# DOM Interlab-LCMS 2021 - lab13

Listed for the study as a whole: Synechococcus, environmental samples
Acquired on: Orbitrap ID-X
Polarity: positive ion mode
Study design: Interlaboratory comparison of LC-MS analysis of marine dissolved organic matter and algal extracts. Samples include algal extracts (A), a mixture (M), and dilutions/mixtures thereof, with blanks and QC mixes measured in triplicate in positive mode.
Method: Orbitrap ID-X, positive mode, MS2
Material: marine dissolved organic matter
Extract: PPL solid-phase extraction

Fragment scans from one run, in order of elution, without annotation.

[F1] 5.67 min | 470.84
114.20;4.4
173.54;3.1
209.37;6.7
226.42;2.1
228.39;3.6
322.57;14.1
323.57;2.9
340.60;2.8
417.57;2.4
435.56;2.3
435.60;4.6
435.76;35.6
436.77;11.6
453.59;1.9
453.63;2.2
453.79;100.0
454.80;33.4
470.67;2.5

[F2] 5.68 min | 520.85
87.13;8.5
89.15;100.0
90.15;5.4
131.20;4.1
133.22;82.7
134.22;7.5
175.27;2.4
177.29;25.8
178.29;3.0
221.36;4.1
283.46;3.5
309.50;2.4
415.67;2.3
459.74;2.3
503.81;50.9
504.81;24.0
520.74;2.4
520.85;15.4

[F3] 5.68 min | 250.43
162.29;3.0
163.30;8.1
176.32;3.4
186.28;2.5
190.35;3.7
191.26;2.1
204.30;17.7
218.33;5.2
250.43;100.0

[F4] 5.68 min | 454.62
96.18;2.4
114.20;8.1
115.21;2.4
209.37;8.4
210.38;7.3
226.42;2.9
227.42;2.0
228.39;2.9
228.40;1.6
229.39;2.9
322.57;6.2
323.57;18.7
340.62;2.1
341.60;2.6
419.55;2.3
436.77;51.9
454.65;3.2
454.80;100.0

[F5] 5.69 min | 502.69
87.13;13.5
89.15;13.0
103.14;100.0
116.19;9.9
133.22;16.3
138.19;26.7
144.21;14.9
147.21;13.6
173.55;10.2
176.27;33.5
235.35;12.6
301.44;18.0
329.46;17.4
441.67;9.6
451.61;12.2
469.63;16.2
487.66;10.3
487.72;14.0

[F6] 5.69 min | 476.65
173.54;3.8
335.44;3.6
363.47;3.6
377.50;3.4
381.50;4.1
395.52;5.8
409.52;3.8
423.55;6.7
423.58;5.8
441.58;8.3
441.61;6.6
442.58;3.7
459.60;3.6
459.63;5.6
476.67;9.5
476.70;14.1
476.74;13.6
476.80;100.0

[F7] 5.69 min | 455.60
114.20;6.9
209.37;6.2
210.38;7.7
323.57;8.2
324.58;14.4
358.59;10.9
375.48;5.8
403.50;5.4
403.54;11.3
420.55;6.3
421.53;9.5
421.57;20.5
437.77;44.7
438.58;5.6
438.61;6.4
439.60;9.2
455.65;13.4
455.80;100.0

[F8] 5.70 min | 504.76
89.15;16.6
103.14;100.0
116.19;21.9
138.19;75.1
144.21;35.0
168.23;32.8
176.27;88.4
186.26;26.2
301.44;54.4
329.46;50.9
437.54;18.4
451.57;20.4
451.61;26.8
469.60;37.5
469.63;21.8
504.69;23.8
504.73;20.6
504.76;17.8

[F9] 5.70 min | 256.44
109.17;15.0
151.23;12.8
157.21;73.4
166.21;6.5
173.54;14.7
179.25;18.5
196.29;26.4
207.27;13.0
224.31;24.4
238.34;39.9
238.38;16.3
238.42;36.4
239.36;13.4
256.37;14.6
256.39;65.8
256.41;23.0
256.42;38.0
256.44;100.0

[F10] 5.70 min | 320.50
121.18;4.4
139.21;2.1
244.34;2.2
260.39;2.6
261.38;4.8
288.41;3.8
288.44;2.3
289.40;5.0
289.44;2.3
302.51;2.5
303.43;2.7
320.43;3.3
320.47;15.6
320.50;49.0
320.54;100.0
320.57;4.0

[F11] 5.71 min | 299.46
61.07;6.9
81.15;18.2
93.16;13.4
95.18;17.1
107.19;14.2
121.18;8.1
121.22;8.7
123.24;13.9
131.15;8.2
131.22;6.8
143.16;15.8
163.24;6.8
173.30;19.4
177.27;7.6
196.29;13.9
233.38;8.1
299.46;100.0
299.50;7.8

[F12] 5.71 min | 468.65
173.54;37.9
224.31;30.1
355.47;29.3
369.50;27.7
373.50;29.0
387.53;42.1
405.56;29.3
415.55;57.8
433.54;36.1
433.58;100.0
433.62;36.5
434.58;29.1
437.59;28.1
451.61;82.7
452.61;37.1
468.65;96.2
468.69;73.5
468.72;36.3

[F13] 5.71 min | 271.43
95.14;9.0
95.18;7.9
98.16;100.0
107.19;8.8
109.17;8.4
123.20;12.9
146.85;5.0
151.22;12.0
175.25;7.9
179.25;10.5
193.28;17.0
211.31;10.3
211.35;58.3
271.38;9.0
271.40;10.7
271.41;13.2
271.43;44.2

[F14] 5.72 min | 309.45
102.16;32.7
103.14;19.6
113.14;10.7
120.20;100.0
136.21;23.1
175.26;19.3
180.28;88.1
200.27;19.8
232.33;17.0
235.34;16.5
249.37;42.0
250.36;15.4
260.35;25.9
277.39;28.9
292.41;27.3
309.45;58.4
309.49;57.6
309.53;32.7

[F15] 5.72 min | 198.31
55.07;3.7
93.16;9.6
95.18;14.0
110.21;9.9
116.08;6.8
120.20;13.9
121.18;14.3
123.20;5.2
124.20;100.0
138.20;5.5
138.23;36.7
148.22;7.7
152.26;6.1
166.25;59.4
180.28;11.5
198.31;52.8
198.35;7.2
198.38;5.6

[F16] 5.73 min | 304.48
111.15;5.8
113.17;5.6
114.20;50.1
154.20;4.5
174.23;3.2
200.33;7.3
209.29;8.3
218.35;5.5
269.37;5.6
273.36;10.1
273.39;8.3
286.45;11.1
287.42;7.1
304.42;5.8
304.43;10.9
304.46;35.4
304.49;100.0
304.53;45.1

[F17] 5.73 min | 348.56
101.16;1.8
109.17;6.2
123.20;2.5
169.25;18.7
170.26;1.8
173.54;2.4
176.32;4.4
199.24;3.2
265.33;1.9
295.41;1.9
313.44;2.4
316.50;6.1
317.43;2.3
348.45;2.4
348.49;6.2
348.53;12.2
348.56;100.0
348.60;3.8

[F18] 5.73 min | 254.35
90.14;25.6
137.20;52.1
148.22;17.7
154.20;6.7
165.22;68.6
173.54;17.5
176.24;23.3
194.27;55.1
198.28;71.4
222.26;8.2
222.30;100.0
236.33;25.3
236.36;16.8
237.35;22.2
254.35;81.9
254.39;57.2
254.43;19.4
254.46;31.6

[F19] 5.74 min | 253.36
105.17;23.8
119.20;27.3
133.20;19.9
137.20;22.4
147.23;29.1
151.22;37.8
165.22;23.2
165.25;25.0
175.25;31.5
193.24;11.3
193.28;100.0
207.31;30.9
221.27;14.0
221.30;28.9
235.33;21.3
253.36;53.4
253.41;25.4
253.45;58.7

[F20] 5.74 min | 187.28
67.12;10.7
79.13;11.2
81.15;100.0
85.15;19.7
88.11;5.1
93.16;12.9
95.14;8.0
99.18;23.4
109.17;79.7
123.17;2.2
127.20;64.8
137.20;66.7
141.23;56.8
155.22;6.8
169.25;10.9
173.54;14.4
187.28;8.6
187.30;6.9

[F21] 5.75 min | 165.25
55.07;2.5
57.09;5.5
67.12;13.1
81.15;5.2
91.14;14.6
93.16;8.8
95.14;6.6
95.18;55.5
101.13;1.2
105.17;12.6
107.16;8.3
109.21;5.6
119.20;37.4
121.22;12.0
123.20;100.0
137.23;7.0
147.23;37.7
165.25;37.8

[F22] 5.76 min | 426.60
331.41;13.5
331.45;30.7
345.48;54.2
363.47;25.5
363.50;39.7
373.50;52.4
391.49;33.3
391.53;100.0
391.56;27.3
392.53;25.8
408.57;25.7
409.52;31.9
409.56;82.5
410.56;25.7
426.56;33.3
426.60;69.8
426.63;79.0
426.67;21.1

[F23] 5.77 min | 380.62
164.23;5.2
176.27;3.4
196.29;5.7
285.39;3.6
299.42;4.0
317.45;4.1
345.48;5.6
348.49;6.0
349.49;9.4
362.52;4.4
363.51;7.0
364.50;4.6
380.51;6.2
380.55;17.5
380.58;40.6
380.62;100.0

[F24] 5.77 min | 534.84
87.13;21.5
89.15;62.6
103.14;100.0
131.20;14.2
133.22;63.8
147.21;14.3
173.54;37.0
177.29;25.5
463.62;14.7
467.61;14.0
481.65;17.0
499.67;20.0
517.70;26.1
517.80;48.1
518.80;19.9
534.73;38.8
534.77;37.1
534.84;17.9

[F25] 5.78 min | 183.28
55.07;6.5
67.12;14.2
81.15;11.4
93.16;11.1
95.14;10.4
95.18;48.7
105.17;13.4
107.16;10.6
109.17;12.4
114.08;23.5
119.20;11.8
123.20;100.0
137.23;13.3
141.23;10.9
147.23;11.7
151.22;13.5
165.25;27.0
183.28;27.2

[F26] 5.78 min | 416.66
89.15;28.7
117.17;100.0
118.17;3.5
133.22;24.3
161.24;10.6
177.29;7.7
203.24;2.3
335.48;3.7
353.47;4.1
363.47;3.6
363.50;5.7
381.50;7.2
381.53;6.7
399.52;4.3
399.62;28.3
400.62;3.8
416.62;7.7
416.66;13.2

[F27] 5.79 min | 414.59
85.11;56.0
185.21;53.8
203.24;75.6
301.41;30.7
315.43;29.5
319.43;33.7
331.28;26.4
333.46;42.5
347.46;27.2
349.31;26.1
351.49;34.7
361.49;50.5
379.48;33.1
379.51;100.0
397.36;27.9
397.54;52.8
414.59;32.8
414.64;38.8

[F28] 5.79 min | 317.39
112.13;12.9
140.16;47.2
142.19;3.3
172.21;40.6
173.55;2.7
197.23;4.6
200.24;100.0
201.24;3.7
225.26;4.1
228.26;19.7
229.29;3.0
257.31;49.4
285.34;12.2
285.41;3.2
317.39;5.8
317.43;2.8
317.46;18.9
317.50;6.1

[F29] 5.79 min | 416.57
85.11;4.5
89.15;29.5
117.17;100.0
133.22;22.3
161.24;12.2
177.29;7.5
321.42;8.9
335.44;7.4
349.44;7.5
353.47;9.7
363.47;7.7
363.50;8.0
381.50;18.6
381.53;13.9
399.52;9.6
399.62;28.6
416.62;11.7
416.66;16.5

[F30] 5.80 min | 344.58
101.12;9.8
145.19;11.5
204.33;17.0
221.30;7.1
235.33;6.6
244.40;63.7
245.40;6.6
263.35;8.1
263.39;7.8
281.38;10.1
291.41;12.6
309.40;13.1
309.44;14.7
327.43;10.0
327.47;7.7
344.53;33.5
344.56;25.7
344.58;100.0

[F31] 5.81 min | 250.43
59.11;12.6
105.14;3.5
119.20;74.6
130.22;8.3
146.85;3.5
163.24;9.4
176.28;13.0
190.27;9.8
190.31;13.5
191.26;10.3
218.30;9.8
218.33;15.4
219.29;22.3
232.33;10.4
250.36;40.0
250.39;63.4
250.43;100.0
250.46;23.4

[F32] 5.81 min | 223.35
97.16;25.0
107.19;30.0
109.17;72.8
114.08;35.6
121.18;25.3
135.21;33.3
135.25;32.4
149.21;78.5
159.27;28.1
160.13;26.1
163.24;37.8
163.27;47.9
173.55;29.0
177.30;33.8
205.33;48.9
206.32;30.6
223.32;67.6
223.35;100.0

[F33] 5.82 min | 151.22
55.07;100.0
67.12;14.8
79.13;34.3
81.11;6.2
81.15;15.5
87.09;6.3
91.14;18.8
93.16;5.3
95.14;19.0
95.18;17.4
103.16;6.0
105.17;47.3
107.16;18.9
109.17;36.5
123.20;40.4
133.20;26.8
151.23;68.7
151.26;9.1

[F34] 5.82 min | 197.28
55.07;46.0
79.13;35.1
81.11;4.5
81.15;21.9
91.14;11.4
95.14;13.9
95.18;15.8
105.17;23.4
107.16;22.8
109.17;34.8
123.20;42.9
133.20;20.3
137.20;65.7
151.22;100.0
169.25;46.3
179.25;24.3
197.28;9.6
197.31;8.4

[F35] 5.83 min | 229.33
55.07;13.1
79.13;14.2
81.15;6.4
85.11;2.8
91.14;3.6
95.14;5.4
95.18;6.8
105.17;16.1
107.16;10.5
109.17;13.0
115.15;5.2
123.20;27.1
133.20;8.3
137.20;30.0
151.23;87.1
169.25;100.0
179.25;22.2
197.28;24.8

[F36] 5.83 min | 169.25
55.07;100.0
67.12;12.9
79.13;81.9
81.15;24.3
91.14;11.2
95.14;28.3
95.18;20.3
105.17;24.9
107.16;20.4
107.19;15.8
109.17;37.0
123.20;35.7
124.24;60.7
133.20;17.7
151.23;41.2
152.26;19.4
169.22;5.1
169.25;9.8

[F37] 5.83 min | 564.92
87.13;10.3
89.15;100.0
90.15;4.3
130.22;3.3
131.20;4.9
133.22;85.3
134.22;7.2
173.55;2.9
175.27;4.5
177.29;25.0
178.29;3.1
221.36;4.9
283.46;2.6
459.74;2.9
503.81;2.4
547.88;54.1
548.88;23.5
564.92;22.2

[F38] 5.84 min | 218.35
71.12;3.7
95.18;13.7
97.16;35.5
113.21;15.7
115.19;8.7
143.21;4.0
148.26;3.1
151.23;3.6
155.26;100.0
173.12;3.4
173.24;5.3
173.54;4.2
200.15;2.8
201.15;35.7
201.31;10.1
218.33;10.3
218.37;5.5
218.41;22.0

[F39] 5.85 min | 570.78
173.54;40.5
173.55;11.8
457.60;11.7
471.59;10.6
471.63;10.8
489.66;12.7
503.66;10.4
517.65;20.1
517.68;22.5
518.68;17.5
521.69;10.4
535.67;15.0
535.71;26.4
536.72;14.2
553.74;16.8
570.78;14.5
570.82;16.6
570.88;100.0

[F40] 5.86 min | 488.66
173.54;47.2
375.48;38.3
389.51;39.8
389.55;40.2
393.51;46.3
407.54;69.2
417.57;42.5
421.53;43.1
425.57;45.4
435.56;78.6
435.60;93.3
439.56;40.1
453.59;100.0
453.62;89.5
454.59;45.5
488.69;50.5
488.72;58.7
488.75;49.5

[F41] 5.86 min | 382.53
231.33;16.6
287.38;17.3
287.41;18.2
301.44;19.2
319.43;24.5
329.46;17.0
347.46;27.4
347.49;37.5
350.47;14.7
364.50;25.9
365.49;35.2
365.52;29.8
382.53;41.1
382.56;33.3
382.60;100.0
382.64;46.3

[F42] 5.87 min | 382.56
173.54;32.6
259.35;19.8
273.38;19.8
301.44;22.7
319.43;29.1
322.45;24.0
347.46;40.3
347.49;58.1
350.47;29.0
364.50;28.4
365.49;41.5
365.52;37.4
382.53;67.5
382.57;43.5
382.60;100.0
382.64;46.6

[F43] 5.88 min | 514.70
173.55;41.0
401.52;32.0
415.55;30.1
419.55;35.2
433.58;34.4
443.61;33.2
447.57;32.7
451.61;29.2
461.60;55.4
461.64;55.8
462.60;30.4
479.63;100.0
479.67;53.5
480.63;41.7
497.66;52.2
497.69;31.2
498.66;28.4
514.73;27.5

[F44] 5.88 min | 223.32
55.07;3.9
93.16;7.4
107.16;8.2
107.19;6.5
114.08;5.6
121.18;30.2
135.21;33.7
149.21;100.0
163.24;33.3
177.27;5.4
181.27;5.7
182.37;5.4
191.26;10.3
205.29;5.8
223.29;7.7
223.32;21.7
223.35;5.5
223.37;5.3

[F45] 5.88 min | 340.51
80.13;18.6
88.13;24.3
95.18;15.9
140.21;11.7
161.26;10.6
166.25;11.1
175.29;8.0
182.23;2.5
202.32;13.8
203.31;8.0
208.23;3.6
220.35;9.1
234.38;8.6
262.40;12.9
280.43;78.1
281.44;9.9
294.46;9.6
340.51;100.0

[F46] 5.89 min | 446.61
333.43;34.6
337.46;22.9
347.46;23.4
351.46;37.4
365.48;46.9
365.52;26.4
369.48;23.3
379.48;40.0
379.51;28.5
383.51;36.8
393.51;54.4
393.54;46.2
411.54;100.0
411.57;62.6
429.56;40.1
446.63;39.0
446.66;59.5
446.70;59.8

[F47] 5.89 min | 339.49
80.13;17.9
88.13;37.3
95.18;15.7
140.21;13.0
161.26;11.4
166.25;11.2
202.32;14.6
203.31;11.9
262.37;10.9
262.40;18.4
280.43;100.0
294.46;14.9
322.45;12.2
339.49;10.0
339.53;11.9
339.57;11.7

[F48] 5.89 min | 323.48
84.13;21.4
116.19;2.6
120.20;100.0
121.18;8.2
121.20;5.4
131.18;3.4
144.21;8.1
163.24;5.2
180.28;76.2
181.28;5.2
186.28;5.7
246.36;8.9
291.42;3.6
306.44;9.9
323.48;14.7
323.52;6.5

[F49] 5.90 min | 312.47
59.11;20.7
101.16;8.7
103.18;4.6
117.17;100.0
161.24;4.6
235.33;2.9
277.38;3.0
280.36;3.6
294.46;2.7
295.41;3.6
295.43;4.1
312.42;2.7
312.45;5.2
312.49;3.7
312.51;4.5
312.53;14.7

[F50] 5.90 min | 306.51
85.15;4.2
105.14;4.6
137.20;4.3
149.21;36.9
166.25;13.3
201.29;4.2
206.32;41.0
246.36;4.2
247.35;6.2
275.38;6.1
275.41;5.0
288.45;4.4
306.44;9.0
306.45;3.9
306.47;30.5
306.51;100.0
306.55;31.2

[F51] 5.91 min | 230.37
59.11;87.4
108.07;38.1
121.22;40.6
138.23;46.7
145.24;64.5
146.84;27.5
147.24;40.1
159.24;60.8
159.25;68.7
160.23;43.3
173.27;75.6
173.28;100.0
187.30;41.4
188.29;70.2
191.30;41.5
215.29;40.6
215.33;44.7
216.32;51.0

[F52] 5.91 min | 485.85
114.20;8.2
227.40;5.6
242.41;10.6
259.46;8.2
355.61;5.3
372.65;14.7
405.55;5.6
419.55;4.5
423.58;4.7
433.58;9.8
437.58;4.3
451.57;7.9
451.61;16.3
451.64;4.5
469.64;6.3
485.70;4.4
485.82;5.5
485.85;100.0

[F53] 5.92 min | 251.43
57.09;7.4
59.11;100.0
60.11;34.5
113.17;6.8
117.21;9.5
119.20;6.8
130.19;7.7
133.23;6.2
147.23;7.1
156.20;7.8
165.25;5.9
173.54;6.0
174.23;7.8
175.25;6.0
192.29;10.7
193.28;7.9
220.31;6.9
234.34;6.5

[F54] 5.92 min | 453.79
100.21;11.2
182.33;2.8
209.37;17.8
210.36;17.0
226.42;5.8
326.60;5.1
336.56;6.4
373.50;2.7
401.52;2.7
419.55;5.8
419.59;5.1
435.76;25.9
436.60;2.9
436.77;6.9
437.58;6.0
453.64;3.8
453.67;4.9
453.79;100.0

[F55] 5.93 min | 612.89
82.15;1.4
110.17;4.8
111.15;1.9
124.20;13.5
125.18;13.8
128.20;1.5
142.23;26.2
143.23;1.7
152.22;1.6
155.19;1.0
166.25;2.6
170.25;6.1
173.54;4.2
184.28;100.0
185.28;9.4
202.31;1.2
216.34;8.5
612.87;2.4

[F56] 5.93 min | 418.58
146.26;22.2
201.31;21.1
277.38;24.0
305.40;31.4
319.43;24.1
323.43;42.4
333.43;21.6
337.46;35.2
351.46;35.6
355.49;32.2
365.48;45.7
369.48;21.7
383.51;78.2
401.54;24.3
418.60;41.3
418.64;100.0
418.67;92.8

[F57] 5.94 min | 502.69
86.18;33.0
173.54;48.9
371.48;33.2
389.51;36.5
403.54;29.1
407.54;30.6
421.57;52.8
431.56;31.6
435.56;39.4
449.59;64.5
449.63;49.9
450.59;34.2
453.59;35.7
467.62;100.0
467.65;69.9
468.62;49.6
485.65;32.7
502.75;38.0

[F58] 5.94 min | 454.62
173.54;14.9
331.45;11.2
359.47;12.1
373.50;19.1
377.50;10.7
387.49;10.6
391.53;19.9
401.52;18.3
401.56;18.7
419.55;43.5
419.59;29.9
436.77;27.9
437.58;40.0
437.62;18.8
454.62;32.9
454.66;33.0
454.69;13.8
454.80;100.0

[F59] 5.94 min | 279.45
72.15;93.1
120.20;100.0
121.18;4.1
122.22;3.6
132.23;8.4
149.17;4.5
163.24;4.6
180.28;99.6
201.25;4.2
219.27;15.7
219.32;4.0
234.34;4.0
247.35;3.9
262.37;5.6
279.37;41.0
279.41;39.0
279.45;13.0
279.49;6.0

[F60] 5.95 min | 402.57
137.20;23.1
155.22;53.7
167.24;20.9
195.26;40.4
213.29;44.6
231.32;100.0
289.39;16.7
307.42;20.0
321.45;20.0
335.45;17.4
339.48;19.2
349.47;27.8
353.44;10.1
367.47;23.4
367.50;55.9
385.53;33.1
402.63;42.3
402.66;14.3

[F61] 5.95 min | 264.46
58.12;9.6
69.14;3.5
91.14;68.2
97.16;1.8
129.22;3.4
135.18;2.7
172.30;32.1
204.34;3.2
205.29;2.9
232.29;1.0
232.33;1.8
232.36;4.9
233.36;1.7
246.36;1.8
264.38;5.3
264.42;12.4
264.46;100.0
264.49;3.2

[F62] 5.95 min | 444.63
303.42;21.4
331.45;24.7
349.47;33.1
359.47;20.0
363.47;20.3
363.50;44.9
377.50;33.8
381.50;21.3
381.53;25.2
391.53;65.1
395.52;31.7
409.52;39.9
409.55;100.0
410.56;19.8
427.58;53.2
444.62;27.8
444.68;34.1
444.71;13.6

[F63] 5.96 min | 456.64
343.46;33.0
357.49;25.5
361.49;37.0
375.52;47.1
385.51;24.1
389.47;11.9
389.51;34.5
393.54;34.8
403.54;49.7
403.57;24.1
407.54;23.8
421.53;38.9
421.57;100.0
421.60;22.9
422.57;27.5
439.60;58.7
456.64;43.2
456.67;22.5

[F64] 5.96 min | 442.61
301.41;17.9
329.43;22.8
347.46;36.5
361.49;36.5
365.49;23.6
375.48;26.5
379.51;35.1
389.51;43.3
389.54;30.0
393.51;26.0
407.50;9.1
407.54;100.0
407.57;47.8
408.54;19.7
425.57;69.7
425.60;18.5
442.61;40.9

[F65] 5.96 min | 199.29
55.07;8.3
55.11;3.3
74.17;7.5
79.13;3.2
83.17;6.4
93.16;10.4
111.15;9.3
111.19;16.8
115.15;3.3
121.18;8.1
129.18;3.2
139.21;100.0
141.19;4.7
153.24;3.2
167.24;49.9
173.54;7.2
199.29;4.2
199.38;4.3

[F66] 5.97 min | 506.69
118.17;21.4
143.23;29.2
157.26;23.8
173.55;58.7
199.35;100.0
227.37;47.1
244.41;68.4
372.45;22.5
472.63;36.3
473.61;42.8
473.65;25.6
475.64;36.1
476.63;36.0
489.67;44.6
490.66;59.5
490.70;37.7
491.64;60.2
491.68;24.3

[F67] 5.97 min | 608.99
87.13;12.9
89.15;100.0
90.15;4.3
130.22;2.6
131.20;5.2
133.22;84.5
134.22;6.0
175.27;4.1
177.29;24.7
221.36;7.4
309.50;3.1
327.53;2.6
353.57;2.7
547.87;2.9
591.95;55.6
592.95;21.6
608.85;2.8
608.99;31.2

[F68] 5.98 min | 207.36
57.09;6.9
59.11;29.6
73.14;100.0
85.04;24.5
103.07;5.6
109.17;4.2
119.20;2.2
121.10;2.0
126.11;4.4
131.24;3.3
144.14;5.1
147.23;2.4
148.22;1.9
161.26;2.2
179.28;12.7
190.27;2.7
207.31;8.9
207.32;4.7

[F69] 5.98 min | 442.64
343.46;25.5
347.46;36.1
361.49;46.7
361.52;25.2
375.48;25.2
379.51;36.7
389.51;52.6
389.54;52.6
393.51;38.2
407.54;100.0
407.57;63.6
408.54;28.7
425.57;66.7
425.60;30.3
442.61;30.7
442.64;33.1
442.69;11.1

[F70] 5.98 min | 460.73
89.15;31.0
117.17;100.0
133.22;24.0
161.24;13.1
177.29;8.1
347.46;3.5
365.49;3.3
379.51;3.5
393.51;3.2
407.54;5.1
407.57;3.3
425.57;9.7
425.60;3.9
426.57;3.6
443.69;27.6
444.69;5.4
460.69;4.4
460.73;14.3

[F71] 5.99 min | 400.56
273.38;29.9
287.38;30.2
305.40;35.7
319.43;43.8
319.47;29.0
323.43;35.1
333.43;32.5
337.46;56.6
347.46;41.2
347.49;49.7
351.46;36.2
365.48;100.0
365.52;65.3
383.51;66.3
400.61;44.3
400.65;54.6

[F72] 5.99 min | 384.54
243.34;30.4
261.37;29.4
275.40;29.2
289.39;46.6
303.42;51.8
307.42;36.1
321.45;63.4
331.45;46.8
331.48;31.6
335.44;30.3
349.47;94.8
349.51;39.1
366.52;29.5
367.50;100.0
384.55;54.8
384.60;46.3

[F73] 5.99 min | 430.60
87.13;90.6
289.39;25.3
317.42;33.6
331.45;22.7
335.44;35.3
349.47;39.2
353.47;23.0
363.47;37.5
367.50;40.3
377.50;57.1
377.53;30.4
381.50;35.5
395.53;100.0
395.56;36.9
413.55;64.6
430.65;37.6
430.69;18.6

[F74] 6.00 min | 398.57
169.22;15.5
257.37;28.1
285.39;27.9
299.42;28.2
303.42;43.7
317.45;44.2
331.41;13.9
335.44;32.0
335.48;33.1
345.48;46.4
363.47;44.5
363.50;100.0
366.48;32.4
380.51;31.0
381.50;52.1
381.53;84.4
398.54;51.0
398.58;54.5
